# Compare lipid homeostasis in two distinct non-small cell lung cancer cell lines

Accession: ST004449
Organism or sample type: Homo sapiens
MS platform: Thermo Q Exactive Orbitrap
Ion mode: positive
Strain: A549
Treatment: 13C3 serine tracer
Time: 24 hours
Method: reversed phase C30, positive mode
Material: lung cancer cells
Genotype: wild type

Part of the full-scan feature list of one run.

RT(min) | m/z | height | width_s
30.47 | 273.0966 | 2.0e5 | 23
30.47 | 1022.8347 | 1.9e5 | 13
30.48 | 773.6916 | 3.0e5 | 137
30.48 | 720.6089 | 2.2e5 | 11
30.48 | 764.6778 | 2.2e5 | 31
30.48 | 430.3889 | 1.6e5 | 13
30.49 | 786.7087 | 1.9e5 | 18
30.49 | 555.2510 | 1.6e5 | 19
30.51 | 450.3574 | 4.6e5 | 12
30.51 | 799.7387 | 2.4e5 | 16
30.51 | 577.9492 | 2.2e5 | 9
30.51 | 606.9700 | 1.8e5 | 11
30.51 | 784.7281 | 1.6e5 | 11
30.51 | 390.0683 | 1.5e5 | 12
30.52 | 781.6920 | 4.7e5 | 5
30.52 | 293.1745 | 3.8e5 | 9
30.52 | 727.6887 | 3.2e5 | 22
30.52 | 1246.1624 | 2.7e5 | 35
30.52 | 786.7440 | 2.4e5 | 32
30.52 | 1021.8319 | 2.2e5 | 37
30.52 | 720.5106 | 2.1e5 | 14
30.52 | 851.6200 | 2.0e5 | 11
30.52 | 521.5109 | 2.0e5 | 10
30.52 | 798.6904 | 1.8e5 | 6
30.52 | 619.6155 | 1.7e5 | 6
30.52 | 1014.9510 | 1.6e5 | 9
30.52 | 1252.1412 | 1.5e5 | 7
30.55 | 664.5108 | 2.3e5 | 14
30.55 | 490.3840 | 1.9e5 | 3
30.57 | 338.1746 | 1.4e5 | 20
30.57 | 387.3449 | 1.4e5 | 8
30.58 | 730.5716 | 4.3e5 | 5
30.58 | 877.6845 | 2.2e5 | 15
30.58 | 1386.2281 | 1.7e5 | 8
30.58 | 441.1882 | 1.5e5 | 12
30.59 | 424.2115 | 2.2e5 | 9
30.59 | 1312.1940 | 2.1e5 | 9
30.59 | 787.7478 | 1.9e5 | 10
30.59 | 349.2370 | 1.9e5 | 19
30.59 | 613.5666 | 1.5e5 | 6
